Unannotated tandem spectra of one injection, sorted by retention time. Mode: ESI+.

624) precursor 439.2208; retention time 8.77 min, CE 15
439.218 100
173.093 41
322.803 29
176.991 23
203.176 21
147.118 19
360.260 19
109.099 18
278.044 18
187.116 17
357.677 17
361.426 16
261.175 16
209.131 15
326.229 14
151.005 13
315.113 12
133.103 12
188.922 11
259.131 11
423.851 11
232.079 11
202.138 10
325.111 10
175.843 10
356.174 10
395.669 10
245.232 9
155.994 9
374.996 9
121.100 9
56.906 8
144.038 8
200.102 8
211.074 8
231.211 8

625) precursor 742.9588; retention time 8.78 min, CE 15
264.266 100
264.271 43
144.068 23
282.281 19
138.054 19
265.273 18
632.633 17
186.076 16
737.935 12
121.027 12
138.058 11
252.270 10
178.048 10
236.054 9
633.642 9
683.787 9
253.270 9
183.782 8
614.615 8
721.874 8
86.099 8
265.267 8
368.393 7
204.090 7
491.154 7
96.045 7
282.272 6
368.386 6
627.379 6
643.301 6
366.312 6
154.054 6
112.955 5
197.065 5
487.891 5
600.600 5

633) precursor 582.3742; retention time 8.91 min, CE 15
379.172 100
184.072 94
367.167 91
506.373 91
195.003 72
119.087 63
465.355 60
487.317 57
470.836 55
541.910 52
284.833 48
420.388 48
577.370 48
314.932 46
348.831 46
563.603 46
216.774 45
379.462 45
498.145 45
360.299 43
417.826 42
185.099 40
204.002 40
243.016 38
372.317 37
393.923 37
408.800 37
459.686 37
125.003 35
230.905 35
148.034 34
184.893 34
346.924 34
462.352 34
140.080 32
483.140 32

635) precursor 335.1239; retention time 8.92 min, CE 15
190.963 100
157.067 82
163.085 82
162.834 78
335.124 56
237.140 55
168.979 53
191.138 47
77.036 45
123.118 45
164.073 44
236.817 44
306.764 44
120.886 42
213.113 40
263.153 36
122.069 34
272.232 33
98.947 29
295.203 29
198.975 27
242.119 25

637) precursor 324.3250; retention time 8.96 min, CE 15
324.324 100
215.893 73
262.837 62
168.095 60
153.070 58
128.074 43
283.225 43
74.936 42
135.106 41
239.270 40
158.099 38
151.116 35
91.055 34
238.062 33
170.994 31
201.094 31
157.876 30
103.115 29
245.876 29
189.065 27
261.893 27
174.862 25
262.975 25
277.890 24
157.062 23
282.856 23
146.179 22
176.862 22
299.916 22
195.079 22
97.968 21
152.061 20
184.203 20
241.104 20
302.027 20
308.945 20

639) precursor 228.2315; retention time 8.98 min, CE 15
228.233 100
154.076 76
156.083 63
118.066 61
148.986 60
184.072 60
145.100 58
182.100 55
151.038 52
185.089 52
201.110 52
215.127 42
214.083 40
144.081 39
154.067 39
167.075 39
168.077 36
160.098 31
200.096 31
122.973 28
129.072 28
211.059 28
148.119 27
158.091 27
159.090 22
163.098 22
166.062 22
174.131 22
201.056 22

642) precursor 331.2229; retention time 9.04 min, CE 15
331.220 100
302.133 57
160.109 41
240.271 35
315.178 31
275.165 30
123.979 28
132.085 28
152.051 27
267.179 27
217.100 26
227.871 21
145.061 19
159.106 19
244.090 18
78.930 16
220.060 16
50.049 15
135.105 15
299.125 14
272.094 13
148.989 12

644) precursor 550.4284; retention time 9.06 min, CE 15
193.072 100
206.847 63
354.283 63
459.331 61
488.808 61
373.208 54
189.001 52
418.332 51
279.001 44
81.067 39
497.943 39
233.155 38
386.786 38
425.281 38
391.286 36
548.849 36
471.201 35
269.102 33
123.010 32
382.857 32
229.107 31
352.301 31
254.283 29
369.867 29
69.072 28
115.092 27
200.866 27
267.267 27
471.257 27
533.687 27
215.088 27
139.072 27
371.277 26
389.239 26
464.338 26
184.075 25

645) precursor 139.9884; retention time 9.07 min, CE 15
116.973 100
98.960 52
101.237 49

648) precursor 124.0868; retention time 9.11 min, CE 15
105.304 100
124.084 71
122.083 54
112.262 51

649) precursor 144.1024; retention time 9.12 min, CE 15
144.104 100
115.054 78
128.053 55
131.072 40
107.074 38
129.067 37
105.969 31
130.080 31
61.928 23

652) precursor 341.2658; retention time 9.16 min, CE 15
341.263 100
301.074 7
192.839 6
134.058 5
105.071 5
120.955 5
246.129 5
292.783 4
261.836 4
215.889 3
158.083 3
323.133 3
191.179 3
296.266 3
163.012 3
335.971 3
217.974 3
252.048 3
286.055 2
301.139 2
297.218 2
142.076 2
185.076 2
271.945 2
285.151 2
308.945 2
179.974 2
294.876 2
120.994 2
146.178 2
283.766 2
193.016 2
154.928 2
241.843 2
324.157 2
212.011 2

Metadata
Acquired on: Waters SYNAPT G2-S
